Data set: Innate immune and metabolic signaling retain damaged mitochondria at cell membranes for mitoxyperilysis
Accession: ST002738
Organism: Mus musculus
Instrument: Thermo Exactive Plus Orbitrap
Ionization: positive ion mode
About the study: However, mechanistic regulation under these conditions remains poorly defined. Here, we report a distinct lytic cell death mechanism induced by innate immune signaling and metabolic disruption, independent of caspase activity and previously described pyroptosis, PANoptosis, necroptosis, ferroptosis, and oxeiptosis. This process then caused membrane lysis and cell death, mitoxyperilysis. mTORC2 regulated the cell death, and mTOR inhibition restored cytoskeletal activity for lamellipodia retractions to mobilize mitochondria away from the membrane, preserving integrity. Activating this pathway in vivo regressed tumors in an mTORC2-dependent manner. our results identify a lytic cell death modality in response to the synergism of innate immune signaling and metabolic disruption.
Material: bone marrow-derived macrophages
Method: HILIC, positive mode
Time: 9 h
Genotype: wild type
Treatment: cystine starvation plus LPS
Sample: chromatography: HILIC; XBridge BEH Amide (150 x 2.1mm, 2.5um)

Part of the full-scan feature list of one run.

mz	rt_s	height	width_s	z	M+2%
177.9804	2579	3.7e5	12	-	-
586.9313	2579	3.5e5	12	-	-
121.9660	2579	2.5e5	17	-	-
141.9832	2582	3.1e5	12	-	-
545.9049	2582	2.3e5	15	-	-
223.2164	2584	1.9e5	15	-	-
209.2009	2586	5.4e5	15	1	-
137.0457	2586	1.9e5	22	-	-
195.1854	2591	1.6e6	15	1	-
124.0868	2591	4.5e5	10	-	-
229.0032	2594	2.2e5	132	-	-
210.9927	2596	4.5e5	107	-	-
181.1697	2599	1.7e6	15	1	-
274.2733	2603	1.6e6	24	1	-
124.0869	2608	4.0e5	10	-	-
266.2219	2608	3.1e5	17	1	-
153.1385	2611	2.6e6	17	1	-
246.2421	2613	7.0e5	20	1	-
242.2836	2625	8.5e5	17	1	-
611.9409	2633	4.2e5	95	1	9
546.9162	2633	3.8e5	98	1	-
218.2110	2633	3.6e5	20	1	-
529.8892	2635	2.1e6	90	1	5
547.9002	2635	7.4e5	90	1	-
588.9260	2635	5.7e5	90	1	-
252.0190	2635	3.1e5	107	-	-
195.1854	2635	1.8e5	27	-	-
181.1697	2650	4.1e5	27	1	-
124.0868	2660	8.1e5	10	-	-
123.0800	2664	2.0e5	24	-	-
124.0868	2679	5.9e5	15	-	-
